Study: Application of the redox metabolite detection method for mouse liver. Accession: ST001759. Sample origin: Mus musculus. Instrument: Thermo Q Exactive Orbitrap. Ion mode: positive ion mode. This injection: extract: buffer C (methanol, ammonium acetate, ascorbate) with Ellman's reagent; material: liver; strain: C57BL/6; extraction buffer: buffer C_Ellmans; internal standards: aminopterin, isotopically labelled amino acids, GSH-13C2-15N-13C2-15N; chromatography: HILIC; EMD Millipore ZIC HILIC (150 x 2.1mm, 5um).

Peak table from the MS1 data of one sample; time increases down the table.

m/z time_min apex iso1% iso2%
129.066 6.21 2.4e5 - -
159.092 6.21 1.1e5 - -
144.066 6.21 9.9e4 - -
102.055 6.21 8.1e4 - -
194.022 6.21 7.5e4 - -
358.980 6.21 7.4e4 - -
227.079 6.21 7.2e4 - -
209.154 6.21 6.8e4 - -
294.227 6.21 6.2e4 - -
195.102 6.21 5.5e4 - -
355.116 6.21 4.8e4 - -
227.043 6.24 1.3e5 - -
146.060 6.24 1.2e5 - -
248.163 6.24 6.8e4 - -
128.107 6.24 6.6e4 - -
570.457 6.24 6.4e4 - -
234.185 6.24 6.1e4 - -
101.060 6.24 4.9e4 - -
619.163 6.24 4.3e4 - -
132.081 6.24 4.3e4 - -
477.398 6.24 4.1e4 - -
190.084 6.24 3.6e4 - -
147.076 6.26 1.1e5 - -
233.051 6.26 5.6e4 - -
684.612 6.26 5.2e4 - -
161.092 6.26 5.2e4 - -
580.322 6.26 4.2e4 - -
142.086 6.26 3.1e4 - -
877.803 6.26 3.1e4 - -
192.050 6.29 9.9e4 - -
518.432 6.29 5.1e4 - -
291.253 6.29 3.5e4 - -
122.060 6.29 3.3e4 - -
75.094 6.29 2.6e4 - -
537.355 6.29 2.6e4 - -
170.970 6.31 6.2e4 - -
372.066 6.31 5.7e4 - -
153.091 6.31 4.8e4 - -
822.752 6.31 3.0e4 - -
734.568 6.31 2.8e4 - -
220.133 6.31 2.3e4 - -
656.582 6.34 4.4e4 - -
234.918 6.34 3.7e4 - -
360.977 6.34 3.3e4 - -
172.141 6.34 3.0e4 - -
160.018 6.36 6.8e4 - -
236.998 6.36 6.8e4 - -
178.123 6.36 5.2e4 - -
318.191 6.36 4.2e4 - -
166.107 6.36 4.1e4 - -
114.055 6.39 3.7e4 - -
364.342 6.39 3.6e4 - -
242.284 6.39 2.6e4 - -
848.767 6.39 2.5e4 - -
788.611 6.39 2.4e4 - -
316.175 6.41 9.7e4 - -
203.103 6.41 8.8e4 - -
333.300 6.41 3.0e4 - -
159.149 6.41 2.7e4 - -
378.357 6.41 2.7e4 - -
173.119 6.41 2.6e4 - -
176.128 6.44 6.3e4 - -
74.099 6.44 4.6e4 - -
905.834 6.44 3.5e4 - -
139.075 6.44 3.0e4 - -
405.300 6.44 2.5e4 - -
296.132 6.44 2.2e4 - -
247.227 6.44 2.2e4 - -
162.113 6.46 5.3e4 - -
127.075 6.46 3.7e4 - -
214.191 6.46 3.2e4 - -
217.107 6.46 3.2e4 - -
185.117 6.46 2.6e4 - -
187.097 6.46 2.4e4 - -
120.044 6.46 2.3e4 - -
319.136 6.49 8.3e4 - -
144.927 6.49 6.8e4 - -
174.112 6.49 2.7e4 - -
295.129 6.51 1.2e5 - -
201.087 6.51 1.2e5 - -
218.114 6.51 8.0e4 - -
431.384 6.51 6.4e4 - -
190.050 6.51 4.6e4 - -
244.191 6.51 4.3e4 - -
129.139 6.51 4.2e4 - -
232.169 6.51 3.8e4 - -
138.060 6.51 3.5e4 - -
364.136 6.51 3.3e4 - -
305.303 6.51 2.8e4 - -
256.175 6.51 2.7e4 - -
342.212 6.51 2.6e4 - -
239.128 6.51 2.5e4 - -
712.644 6.51 2.5e4 - -
112.051 6.54 1.2e5 - -
838.163 6.54 1.2e5 47 -
111.055 6.54 7.7e4 - -
533.387 6.54 4.2e4 - -
186.076 6.54 3.7e4 - -
341.397 6.54 3.3e4 - -
244.933 6.54 3.2e4 - -
222.206 6.54 2.7e4 - -
285.200 6.54 2.7e4 - -
146.081 6.54 2.3e4 - -
231.159 6.54 2.3e4 - -
177.141 6.54 2.2e4 - -
708.487 6.56 4.1e4 - -
355.116 6.56 2.7e4 - -
141.066 6.59 2.4e5 - -
159.076 6.59 2.3e5 - -
222.097 6.59 5.4e4 - -
449.294 6.59 2.9e4 - -
138.051 6.59 2.7e4 - -
180.087 6.59 2.6e4 - -
273.253 6.59 2.5e4 - -
317.149 6.59 2.4e4 - -
337.143 6.59 2.2e4 - -
244.093 6.61 1.4e5 - -
204.087 6.61 1.3e5 - -
266.075 6.61 8.2e4 - -
245.161 6.61 7.6e4 - -
493.350 6.61 5.1e4 - -
308.279 6.61 3.4e4 - -
214.253 6.61 3.3e4 - -
275.160 6.61 3.2e4 - -
354.124 6.61 3.0e4 - -
144.987 6.61 2.3e4 - -
174.998 6.64 2.6e5 - -
150.027 6.64 4.6e4 - -
322.187 6.64 4.6e4 - -
432.238 6.64 4.1e4 - -
340.972 6.64 3.8e4 - -
275.258 6.64 3.4e4 - -
473.103 6.64 2.6e4 - -
319.284 6.64 2.5e4 - -
601.523 6.64 2.5e4 - -
329.159 6.64 2.4e4 - -
322.258 6.64 2.3e4 - -
186.160 6.64 2.2e4 - -
205.118 6.66 1.4e5 - -
142.123 6.66 6.0e4 - -
166.098 6.66 5.0e4 - -
224.113 6.66 4.7e4 - -
169.134 6.66 4.3e4 - -
388.393 6.66 3.3e4 - -
269.113 6.66 3.0e4 - -
102.099 6.66 2.4e4 - -
181.122 6.66 2.4e4 - -
229.154 6.69 1.2e5 - -
191.103 6.69 7.5e4 - -
246.095 6.69 3.8e4 - -
195.061 6.69 3.1e4 - -
217.068 6.69 3.1e4 - -
173.154 6.69 3.0e4 - -
336.105 6.69 2.7e4 - -
190.972 6.69 2.6e4 - -
230.175 6.69 2.4e4 - -
109.101 6.69 2.4e4 - -
187.108 6.71 1.1e5 - -
196.980 6.71 8.3e4 - -
451.007 6.71 7.2e4 - -
205.137 6.71 5.9e4 - -
220.133 6.74 2.6e4 - -
340.268 6.74 2.4e4 - -
457.158 6.74 2.4e4 - -
236.113 6.76 2.8e4 - -
282.083 6.79 8.1e4 - -
267.059 6.79 5.0e4 - -
168.123 6.79 4.1e4 - -
220.118 6.79 3.7e4 - -
157.170 6.79 3.5e4 - -
131.086 6.79 2.3e4 - -
878.813 6.79 2.3e4 - -
282.119 6.81 1.7e5 - -
367.143 6.81 7.9e4 - -
292.175 6.81 3.4e4 - -
191.128 6.81 2.6e4 - -
169.086 6.81 2.5e4 - -
322.910 6.81 2.5e4 - -
188.128 6.84 1.4e5 - -
197.005 6.84 1.1e5 - -
218.987 6.84 5.2e4 - -
153.041 6.84 5.0e4 - -
208.191 6.84 3.7e4 - -
287.221 6.84 3.6e4 - -
135.081 6.84 3.0e4 - -
128.071 6.84 3.0e4 - -
360.201 6.84 2.8e4 - -
378.358 6.84 2.6e4 - -
175.023 6.86 1.4e5 - -
158.190 6.86 3.0e4 - -
200.201 6.86 2.5e4 - -
877.802 6.86 2.2e4 - -
188.103 6.86 2.2e4 - -
185.165 6.89 6.5e4 - -
127.050 6.91 2.0e5 - -
243.965 6.91 4.8e4 - -
175.071 6.94 1.7e5 - -
304.102 6.94 1.4e5 - -
257.074 6.94 5.1e4 - -
81.045 6.94 3.3e4 - -
